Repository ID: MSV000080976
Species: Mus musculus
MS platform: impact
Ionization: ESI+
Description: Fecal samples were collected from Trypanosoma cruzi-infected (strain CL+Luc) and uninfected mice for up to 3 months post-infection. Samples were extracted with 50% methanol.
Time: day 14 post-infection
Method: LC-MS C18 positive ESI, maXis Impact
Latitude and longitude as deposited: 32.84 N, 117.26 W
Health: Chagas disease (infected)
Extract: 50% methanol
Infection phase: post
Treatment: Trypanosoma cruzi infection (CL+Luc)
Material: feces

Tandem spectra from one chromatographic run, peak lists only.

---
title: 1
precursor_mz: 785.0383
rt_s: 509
masses: [99.086,115.081,117.098,157.129,175.139,186.130,233.178,313.199,389.251,565.324,623.371,681.404,781.019,781.527]
heights: [41,65,100,44,80,42,66,40,40,29,29,36,27,71]

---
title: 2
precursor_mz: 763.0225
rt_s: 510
masses: [115.082,117.097,157.127,175.137,186.129,233.179,389.254,447.301,463.253,563.370,579.338,737.495,753.454,759.503]
heights: [22,100,38,53,21,34,33,17,29,17,23,16,26,34]

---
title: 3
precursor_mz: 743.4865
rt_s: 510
masses: [103.045,115.081,117.098,157.127,175.136,186.129,313.199,389.248,419.227,477.273,563.378,651.392,709.438,743.486]
heights: [3,4,7,3,5,3,3,4,3,3,3,4,3,100]

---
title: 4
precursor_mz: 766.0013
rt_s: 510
masses: [115.082,117.098,175.137,186.130,233.177,347.169,389.255,447.296,579.339,637.382,695.413,753.468,764.202,766.001]
heights: [3,8,7,4,4,3,5,4,3,3,4,5,4,100]

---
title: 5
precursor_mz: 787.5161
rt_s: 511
masses: [99.088,115.081,117.098,157.109,157.128,175.137,233.177,313.201,389.254,391.202,447.295,505.335,739.444,787.512]
heights: [4,3,11,5,4,7,4,3,4,4,4,3,4,100]

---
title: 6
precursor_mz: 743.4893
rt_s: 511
masses: [81.039,99.088,103.046,117.097,157.109,157.126,175.138,233.178,389.252,447.294,593.348,651.392,709.436,743.486]
heights: [2,2,3,5,3,3,4,4,3,3,2,3,3,100]

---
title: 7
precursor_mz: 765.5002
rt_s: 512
masses: [115.081,117.096,157.108,157.128,175.138,186.129,215.148,233.181,313.201,389.251,447.291,695.421,753.461,765.498]
heights: [3,9,3,3,7,6,4,4,3,3,4,3,4,100]

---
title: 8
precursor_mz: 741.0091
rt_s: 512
masses: [103.046,117.096,157.110,157.125,175.139,186.127,233.179,447.299,467.312,477.261,505.339,563.383,593.351,737.488]
heights: [40,100,32,55,58,58,50,55,29,33,38,35,30,60]

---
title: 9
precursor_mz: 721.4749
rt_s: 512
masses: [103.046,117.097,157.129,175.138,186.128,233.180,313.203,389.255,433.241,447.295,491.283,607.369,665.403,721.474]
heights: [3,7,3,5,3,3,3,5,4,3,3,4,3,100]

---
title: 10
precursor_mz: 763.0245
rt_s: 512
masses: [115.081,117.096,157.109,175.137,233.180,389.251,405.216,447.295,463.261,695.412,753.454,758.996,759.507,760.015]
heights: [28,97,36,88,57,32,28,40,30,43,32,35,100,44]

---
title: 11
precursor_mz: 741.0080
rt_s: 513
masses: [117.098,157.108,157.127,175.139,186.129,233.176,389.253,438.797,447.293,477.274,505.338,651.395,709.433,737.494]
heights: [83,48,49,86,76,76,72,47,44,37,40,48,46,100]

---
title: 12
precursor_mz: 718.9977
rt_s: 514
masses: [103.046,108.091,115.082,117.096,157.112,157.126,175.137,186.133,375.201,433.241,447.291,491.281,607.367,692.972]
heights: [54,34,36,76,47,61,100,34,37,45,46,57,52,37]

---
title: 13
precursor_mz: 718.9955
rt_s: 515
masses: [87.049,99.086,117.098,157.125,175.138,233.179,313.199,389.253,447.292,491.286,505.338,549.326,665.418,715.479]
heights: [32,51,88,61,100,56,50,56,36,50,36,42,52,37]

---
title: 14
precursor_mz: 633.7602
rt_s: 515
masses: [87.051,117.096,133.092,175.138,233.179,313.203,331.212,371.243,389.253,447.298,505.337,563.384,621.418,631.399]
heights: [26,100,22,51,32,34,26,28,55,97,68,45,40,22]

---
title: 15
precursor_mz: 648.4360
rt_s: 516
masses: [81.038,99.086,115.081,117.098,144.085,157.108,389.251,447.298,563.380,612.416,612.919,645.082,645.420,646.736]
heights: [23,22,26,23,23,31,52,57,24,100,70,34,35,23]

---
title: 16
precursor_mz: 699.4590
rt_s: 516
masses: [115.081,117.097,133.090,157.110,175.138,177.119,233.183,447.295,505.305,639.754,670.465,696.468,697.421,699.461]
heights: [3,8,3,3,4,2,2,3,3,2,3,4,3,100]

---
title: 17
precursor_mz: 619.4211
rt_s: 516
masses: [115.081,117.097,118.099,144.082,157.112,175.135,313.202,389.249,447.296,484.296,505.329,539.314,563.378,597.353]
heights: [29,100,33,29,25,43,37,38,67,26,25,37,29,44]

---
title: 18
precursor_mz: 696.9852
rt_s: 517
masses: [87.052,108.092,117.097,157.129,175.138,177.117,233.180,389.254,447.253,505.297,563.351,621.379,639.751,693.463]
heights: [43,31,100,40,88,42,81,34,56,35,38,38,31,40]

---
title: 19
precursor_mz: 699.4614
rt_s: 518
masses: [87.051,117.060,117.097,133.093,175.139,389.223,447.262,447.285,505.307,563.344,621.395,670.462,679.434,699.462]
heights: [2,2,7,2,4,4,3,3,3,2,2,4,3,100]

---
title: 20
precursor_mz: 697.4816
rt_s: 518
masses: [87.051,115.081,117.098,133.090,175.138,186.128,313.204,389.217,389.253,447.291,505.298,670.453,670.966,679.431]
heights: [44,36,100,34,58,42,32,31,34,68,44,54,36,58]

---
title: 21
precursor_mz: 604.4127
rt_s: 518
masses: [115.082,117.096,133.092,175.142,331.212,371.240,389.246,447.290,495.278,505.337,506.339,553.316,601.062,601.404]
heights: [29,100,49,29,45,29,51,48,33,42,28,52,29,42]

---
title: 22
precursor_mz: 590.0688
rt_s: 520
masses: [117.097,175.138,233.178,313.203,371.242,389.259,393.212,447.292,451.253,469.287,498.815,505.338,563.373,567.341]
heights: [67,49,52,52,37,87,77,82,43,40,40,100,65,77]

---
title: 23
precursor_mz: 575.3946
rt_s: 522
masses: [99.087,117.098,175.138,177.117,233.178,313.206,331.215,371.245,389.245,447.293,506.338,523.319,563.377,573.432]
heights: [29,84,64,25,24,37,49,24,100,70,31,32,23,57]

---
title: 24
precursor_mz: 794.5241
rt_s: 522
masses: [115.081,117.097,157.109,175.139,186.127,313.203,389.251,447.298,505.335,521.298,621.425,637.374,695.425,794.522]
heights: [3,9,3,7,6,3,5,5,3,3,3,3,4,100]

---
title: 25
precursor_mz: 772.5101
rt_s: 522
masses: [99.087,117.096,157.109,157.129,175.139,186.128,215.151,233.179,389.256,419.227,447.294,563.381,593.360,772.507]
heights: [4,9,3,4,8,4,3,4,4,3,6,3,3,100]

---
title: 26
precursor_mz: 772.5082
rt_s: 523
masses: [99.087,103.046,117.098,157.109,157.126,175.138,186.129,233.177,389.251,447.299,505.336,535.310,767.481,772.509]
heights: [4,3,9,5,4,7,4,4,4,5,3,4,3,100]

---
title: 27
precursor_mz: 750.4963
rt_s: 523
masses: [99.088,117.098,157.109,157.127,175.137,186.128,389.254,433.239,665.406,747.487,747.820,748.154,748.504,750.494]
heights: [3,6,3,4,5,4,4,3,3,9,7,6,4,100]

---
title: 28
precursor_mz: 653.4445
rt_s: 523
masses: [89.067,117.096,133.091,157.127,175.137,233.183,313.196,447.297,505.333,563.374,595.372,650.079,650.495,650.751]
heights: [65,88,59,52,69,56,56,77,49,70,44,59,100,68]

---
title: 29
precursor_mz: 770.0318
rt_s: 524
masses: [103.046,115.081,117.097,157.130,175.140,186.129,233.180,419.229,447.298,477.268,505.336,651.395,766.517,767.483]
heights: [28,34,87,39,100,35,54,26,35,32,36,34,52,36]

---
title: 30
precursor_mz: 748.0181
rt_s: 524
masses: [99.087,115.082,117.097,157.128,175.138,233.180,313.201,389.255,433.242,491.281,744.850,745.183,745.519,745.848]
heights: [21,24,77,24,44,27,24,23,21,18,100,77,75,33]

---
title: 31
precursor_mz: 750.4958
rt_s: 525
masses: [103.045,117.097,175.141,233.179,389.251,447.295,607.371,665.411,723.451,747.484,747.820,748.157,748.491,750.496]
heights: [3,7,3,4,3,4,3,3,3,8,9,6,5,100]

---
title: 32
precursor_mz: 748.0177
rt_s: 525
masses: [115.082,117.096,157.129,175.138,186.130,233.178,447.291,505.340,665.407,723.447,744.848,745.181,745.517,745.851]
heights: [17,42,18,26,20,15,20,13,25,17,79,100,60,22]

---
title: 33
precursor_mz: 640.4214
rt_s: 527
masses: [87.049,117.098,133.092,175.139,331.213,389.250,447.292,505.333,542.339,621.420,637.424,637.938,638.392,640.422]
heights: [7,13,10,9,8,9,11,8,7,7,8,7,8,100]

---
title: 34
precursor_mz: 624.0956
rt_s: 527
masses: [87.050,115.081,117.097,133.090,175.138,233.181,389.253,447.294,505.337,563.373,611.361,621.086,621.416,622.028]
heights: [26,23,48,25,36,24,46,43,24,31,38,24,32,100]

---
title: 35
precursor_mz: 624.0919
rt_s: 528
masses: [89.067,99.087,117.097,133.090,157.129,175.137,233.180,313.207,331.210,389.256,447.297,505.339,621.421,622.030]
heights: [42,37,87,36,53,63,52,43,44,79,37,43,46,100]

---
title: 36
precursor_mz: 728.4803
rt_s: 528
masses: [117.098,157.110,157.126,175.139,233.179,389.220,389.252,447.266,447.297,505.302,563.344,679.427,699.979,728.482]
heights: [8,4,3,7,4,4,4,3,5,3,5,3,3,100]

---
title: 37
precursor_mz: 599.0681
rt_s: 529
masses: [99.087,115.082,117.096,175.137,331.213,389.254,447.301,505.345,563.373,595.708,596.059,596.395,596.727,597.061]
heights: [9,9,13,15,8,14,15,13,7,15,76,100,62,37]

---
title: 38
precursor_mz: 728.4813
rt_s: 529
masses: [87.051,117.098,175.139,186.130,233.180,313.207,389.217,389.254,447.299,505.300,505.333,621.395,679.424,728.482]
heights: [3,8,8,4,3,3,4,4,5,3,4,4,3,100]

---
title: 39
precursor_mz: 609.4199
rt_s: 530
masses: [99.088,117.097,133.092,175.138,331.213,389.253,447.292,505.337,509.305,556.362,563.375,567.335,606.049,606.401]
heights: [25,100,58,37,49,63,85,40,31,29,33,50,25,37]

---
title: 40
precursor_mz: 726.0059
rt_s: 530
masses: [115.083,117.097,157.124,175.137,186.129,233.182,389.217,389.254,447.265,447.296,563.342,563.380,621.387,722.492]
heights: [41,100,40,89,45,50,38,40,32,41,33,37,54,32]

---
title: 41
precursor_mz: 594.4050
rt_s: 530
masses: [87.052,117.098,133.094,175.140,331.217,349.188,389.254,407.228,447.295,505.328,506.331,563.378,591.390,591.732]
heights: [35,76,82,82,44,36,100,44,67,63,38,41,70,53]

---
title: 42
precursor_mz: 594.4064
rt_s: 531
masses: [87.052,115.083,117.098,175.139,313.202,371.243,389.254,429.286,447.298,505.330,563.374,581.355,591.386,592.386]
heights: [56,42,100,77,51,38,93,48,86,53,52,41,55,60]

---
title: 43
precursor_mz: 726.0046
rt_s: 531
masses: [99.089,115.083,117.061,117.098,157.127,175.137,389.220,389.255,505.330,621.382,679.431,722.487,722.995,723.479]
heights: [34,46,34,100,58,73,40,46,52,35,46,70,69,35]

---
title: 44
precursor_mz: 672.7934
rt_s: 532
masses: [117.097,133.092,177.114,233.179,389.254,614.745,615.079,669.446,669.774,669.951,670.109,670.458,670.700,670.961]
heights: [8,6,4,3,4,4,6,13,3,12,3,100,3,74]

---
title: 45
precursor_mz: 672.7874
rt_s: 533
masses: [87.051,89.067,99.086,115.080,117.098,133.092,144.082,175.138,389.253,669.441,669.763,669.956,670.457,670.958]
heights: [4,4,4,4,10,7,4,7,7,9,6,10,100,62]

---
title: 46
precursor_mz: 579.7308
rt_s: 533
masses: [87.051,103.047,115.082,117.095,175.137,186.128,313.201,371.236,389.252,425.266,447.294,483.815,505.337,563.376]
heights: [45,33,43,68,51,42,46,34,73,34,100,32,53,66]

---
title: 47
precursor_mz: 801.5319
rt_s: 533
masses: [99.087,117.096,157.107,175.137,186.130,233.179,389.255,419.235,447.295,477.266,651.393,709.434,767.484,801.528]
heights: [3,7,4,5,5,3,5,3,4,3,4,4,4,100]

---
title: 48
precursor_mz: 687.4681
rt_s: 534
masses: [89.067,99.086,115.081,117.097,133.091,175.136,233.181,447.293,629.758,679.455,684.446,684.963,685.209,685.469]
heights: [59,37,39,100,62,48,44,63,45,44,44,69,59,45]

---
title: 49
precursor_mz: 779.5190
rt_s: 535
masses: [115.082,117.097,157.127,175.138,186.129,233.179,331.212,389.254,433.239,447.295,505.337,563.376,737.505,779.517]
heights: [3,9,5,6,4,4,3,5,3,4,4,3,4,100]

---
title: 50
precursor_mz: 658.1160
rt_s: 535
masses: [99.087,115.081,117.096,133.093,175.138,177.117,233.176,331.210,389.253,447.295,505.329,563.379,655.100,655.428]
heights: [72,70,100,92,78,49,47,43,57,61,66,43,49,62]

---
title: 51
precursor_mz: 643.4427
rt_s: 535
masses: [89.065,99.087,117.097,133.092,151.091,157.130,175.137,177.117,389.253,505.333,640.095,640.419,640.753,641.436]
heights: [41,52,86,74,32,40,53,59,39,55,67,100,44,34]

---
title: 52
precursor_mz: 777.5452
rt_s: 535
masses: [99.087,115.082,117.097,157.125,175.138,186.129,233.178,389.256,447.299,491.278,505.334,607.369,665.418,737.506]
heights: [30,42,100,29,87,58,30,38,35,34,41,33,31,29]

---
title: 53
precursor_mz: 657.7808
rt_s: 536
masses: [99.087,117.097,133.091,157.128,175.136,177.117,331.212,389.253,447.294,505.336,549.356,621.411,654.426,654.763]
heights: [38,91,39,41,76,38,36,63,55,100,35,37,32,44]

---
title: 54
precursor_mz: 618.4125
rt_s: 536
masses: [99.088,115.081,117.098,133.091,175.137,371.236,389.257,447.295,483.789,505.334,563.376,615.402,615.735,616.076]
heights: [18,26,47,24,29,22,43,44,19,20,19,92,75,100]

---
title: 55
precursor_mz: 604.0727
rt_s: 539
masses: [87.052,117.098,157.111,175.138,313.196,319.138,377.183,389.254,447.297,505.337,563.376,600.734,601.061,601.397]
heights: [33,72,26,29,24,25,30,49,45,28,29,70,100,74]

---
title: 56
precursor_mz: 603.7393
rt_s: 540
masses: [87.052,115.081,117.098,175.139,233.179,331.214,389.250,447.294,505.334,563.374,600.729,601.063,601.401,601.731]
heights: [34,20,28,31,17,20,22,21,22,16,100,90,57,32]

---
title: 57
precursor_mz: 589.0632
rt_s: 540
masses: [117.096,175.141,299.142,300.145,301.158,331.212,371.243,389.248,447.287,505.335,563.382,586.055,586.385,586.723]
heights: [38,34,100,83,74,34,36,46,45,48,36,70,46,53]

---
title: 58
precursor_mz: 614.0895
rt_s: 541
masses: [117.097,133.092,175.138,233.175,313.200,389.250,407.226,447.292,505.330,563.369,611.067,611.389,611.892,612.392]
heights: [34,20,19,17,19,46,16,43,19,21,29,100,83,36]

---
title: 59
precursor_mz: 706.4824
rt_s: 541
masses: [87.050,89.067,99.086,117.097,133.091,157.128,175.138,177.118,389.255,649.433,703.124,703.455,703.798,704.123]
heights: [46,36,84,90,100,69,75,63,37,37,38,41,42,45]

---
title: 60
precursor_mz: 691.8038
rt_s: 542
masses: [99.088,115.081,117.098,133.091,157.125,175.139,177.118,233.176,389.253,447.282,505.337,688.446,688.783,689.450]
heights: [50,47,100,53,33,79,35,38,39,35,38,36,67,53]

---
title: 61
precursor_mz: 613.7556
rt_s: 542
masses: [87.050,89.067,117.096,133.092,175.136,177.118,313.204,355.074,389.255,447.289,505.325,563.373,611.391,611.891]
heights: [21,20,53,28,42,20,25,25,56,45,35,26,100,67]

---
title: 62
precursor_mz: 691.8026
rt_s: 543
masses: [89.068,99.087,117.097,133.093,175.138,177.116,233.178,389.251,407.225,447.294,505.335,563.379,688.775,689.118]
heights: [31,29,100,51,80,42,30,28,28,52,40,35,49,29]

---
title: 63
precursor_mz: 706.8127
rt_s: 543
masses: [87.050,99.088,115.082,117.096,157.129,175.137,177.115,184.077,233.179,389.251,563.371,621.415,703.446,703.781]
heights: [63,76,97,95,95,100,100,76,92,74,73,62,78,66]

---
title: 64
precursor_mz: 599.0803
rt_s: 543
masses: [117.096,133.093,157.130,175.137,305.156,313.209,363.201,371.245,389.255,447.295,563.372,596.055,596.390,597.405]
heights: [67,31,30,61,29,33,57,35,92,100,34,32,33,28]

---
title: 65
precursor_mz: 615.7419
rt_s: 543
masses: [117.098,175.137,313.202,331.210,349.185,389.249,407.228,447.292,505.331,563.376,581.355,612.391,612.724,615.740]
heights: [12,9,7,9,9,17,5,17,18,11,7,8,5,100]

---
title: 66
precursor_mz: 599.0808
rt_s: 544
masses: [117.097,133.090,175.140,233.179,305.158,313.203,389.256,447.297,505.336,537.323,563.373,595.373,595.880,596.395]
heights: [96,40,52,44,40,72,94,100,67,64,65,45,43,58]

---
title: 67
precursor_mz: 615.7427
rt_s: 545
masses: [99.087,117.097,175.134,313.202,331.212,371.243,389.253,407.228,447.289,476.297,505.333,563.371,581.345,615.742]
heights: [8,12,10,7,6,6,13,8,11,9,10,9,8,100]

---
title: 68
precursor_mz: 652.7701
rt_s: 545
masses: [117.097,133.091,157.128,175.138,313.200,389.251,447.290,505.331,563.380,649.426,649.764,650.099,650.420,650.764]
heights: [25,17,11,14,10,13,30,12,12,65,100,63,24,10]

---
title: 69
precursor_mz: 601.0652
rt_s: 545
masses: [117.096,133.093,175.137,313.201,331.211,363.202,389.254,425.266,447.293,448.295,479.288,483.305,505.338,601.065]
heights: [8,8,11,6,7,6,13,6,18,5,7,6,8,100]

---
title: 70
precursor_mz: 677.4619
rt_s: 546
masses: [99.087,117.097,133.091,175.138,233.179,389.249,393.210,447.296,505.338,563.373,597.346,673.956,674.109,674.446]
heights: [36,100,61,61,25,25,21,39,24,26,25,24,27,33]

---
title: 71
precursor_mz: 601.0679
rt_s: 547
masses: [89.067,117.097,157.129,175.138,305.157,313.204,363.202,389.255,447.295,448.290,505.335,563.373,595.371,601.065]
heights: [6,13,8,8,7,7,6,14,11,8,9,7,7,100]

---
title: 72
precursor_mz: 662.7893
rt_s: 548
masses: [89.067,115.081,117.097,133.091,157.127,175.138,233.179,389.253,447.298,505.338,563.372,621.417,659.432,659.769]
heights: [30,49,100,53,42,76,39,41,41,51,32,36,48,46]

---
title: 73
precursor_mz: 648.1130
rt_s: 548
masses: [89.067,99.087,115.081,117.097,133.092,157.128,175.139,389.255,447.292,505.335,563.380,644.761,645.096,645.428]
heights: [31,36,41,100,45,41,56,59,42,38,39,46,58,46]

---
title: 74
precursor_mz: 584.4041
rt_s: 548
masses: [117.096,299.140,301.159,319.175,371.235,377.222,389.253,447.298,448.300,505.332,581.046,581.384,582.369,582.873]
heights: [63,55,57,37,38,51,78,87,39,41,39,81,100,48]

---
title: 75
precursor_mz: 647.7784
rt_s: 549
masses: [87.050,99.087,115.083,117.099,133.092,175.137,389.255,393.210,447.294,505.337,563.375,644.756,645.097,645.428]
heights: [43,45,41,100,75,81,60,47,57,68,39,58,88,39]

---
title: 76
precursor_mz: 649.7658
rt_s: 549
masses: [87.050,99.087,117.098,175.137,233.179,331.212,389.255,447.293,505.331,563.378,621.418,647.070,647.421,649.765]
heights: [5,5,13,7,5,5,8,14,5,9,6,6,7,100]

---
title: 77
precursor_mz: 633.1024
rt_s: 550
masses: [87.051,115.082,117.098,133.092,175.139,233.181,389.253,447.288,505.335,507.316,563.377,630.080,630.415,630.748]
heights: [62,48,90,52,63,47,62,57,60,49,62,100,100,58]

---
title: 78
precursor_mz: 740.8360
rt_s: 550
masses: [89.066,99.087,115.081,117.097,133.092,166.094,175.138,177.119,233.179,291.219,409.268,447.293,505.330,737.487]
heights: [40,37,35,100,54,27,85,47,29,30,28,41,40,70]

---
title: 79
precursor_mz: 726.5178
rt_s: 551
masses: [87.052,99.087,117.097,133.092,157.110,157.127,175.139,233.179,389.254,447.293,505.337,563.378,621.419,679.462]
heights: [30,50,100,50,34,30,77,40,49,72,55,52,41,41]

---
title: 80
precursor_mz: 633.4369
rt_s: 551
masses: [117.097,133.092,175.139,177.119,233.181,313.201,331.210,389.253,447.290,505.336,621.420,630.082,630.413,631.909]
heights: [100,64,69,38,54,45,41,51,62,78,55,58,47,38]

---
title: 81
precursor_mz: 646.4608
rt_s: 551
masses: [117.097,133.093,157.127,175.138,389.252,393.209,447.295,505.337,563.377,621.416,625.378,644.087,644.418,644.752]
heights: [89,27,27,42,67,33,71,58,58,47,32,92,100,72]

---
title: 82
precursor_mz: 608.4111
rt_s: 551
masses: [87.052,103.045,117.098,133.092,157.126,175.137,389.251,447.299,505.341,563.389,605.404,605.737,606.074,606.402]
heights: [28,15,16,14,15,31,32,36,16,14,100,98,48,31]

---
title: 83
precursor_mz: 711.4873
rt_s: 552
masses: [89.068,99.087,117.098,133.093,157.129,175.138,177.117,233.181,349.189,623.391,708.129,708.461,708.794,709.138]
heights: [35,53,80,100,53,84,54,57,31,32,53,98,44,31]

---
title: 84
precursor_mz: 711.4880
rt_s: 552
masses: [87.051,89.068,99.088,117.097,133.091,157.128,175.140,177.117,233.181,447.293,609.384,708.134,708.466,708.797]
heights: [52,38,53,100,60,54,55,42,46,32,30,70,77,54]

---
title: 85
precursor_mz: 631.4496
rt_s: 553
masses: [87.052,117.099,157.126,175.139,331.211,349.187,389.250,407.231,447.294,505.331,563.375,621.421,629.407,629.748]
heights: [29,100,30,69,33,36,65,32,85,86,62,39,82,58]

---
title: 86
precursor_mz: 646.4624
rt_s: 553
masses: [115.082,117.098,133.094,175.138,233.178,389.253,393.212,447.296,505.339,563.377,620.418,644.086,644.418,644.758]
heights: [12,28,12,20,12,23,12,23,25,21,14,88,100,56]

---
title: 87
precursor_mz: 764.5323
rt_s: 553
masses: [117.097,175.138,233.178,409.270,438.291,447.295,467.309,496.332,505.336,525.355,621.417,679.461,737.505,764.528]
heights: [19,18,13,15,22,17,17,19,14,13,15,14,15,100]

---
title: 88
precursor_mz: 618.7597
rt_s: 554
masses: [89.067,99.088,117.097,175.139,233.179,331.211,389.251,421.246,447.295,454.284,505.335,563.378,595.369,615.407]
heights: [36,45,91,85,34,47,78,37,100,33,79,51,34,55]

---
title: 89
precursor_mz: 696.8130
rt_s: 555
masses: [87.050,89.067,99.088,115.081,117.097,133.092,157.127,175.139,313.202,389.260,505.334,693.454,693.791,694.113]
heights: [39,42,68,58,100,56,46,90,36,38,39,71,68,36]

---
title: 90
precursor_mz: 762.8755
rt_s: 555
masses: [117.098,157.128,175.138,409.269,438.290,447.297,467.311,496.335,505.336,525.352,563.381,621.418,679.461,737.504]
heights: [100,50,62,51,61,94,60,54,55,68,61,56,69,86]

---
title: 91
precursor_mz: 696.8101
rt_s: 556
masses: [99.087,115.081,117.097,133.093,157.128,175.139,233.181,389.249,447.298,505.335,563.377,621.424,693.459,693.791]
heights: [57,52,100,58,64,75,74,48,57,63,40,53,64,44]
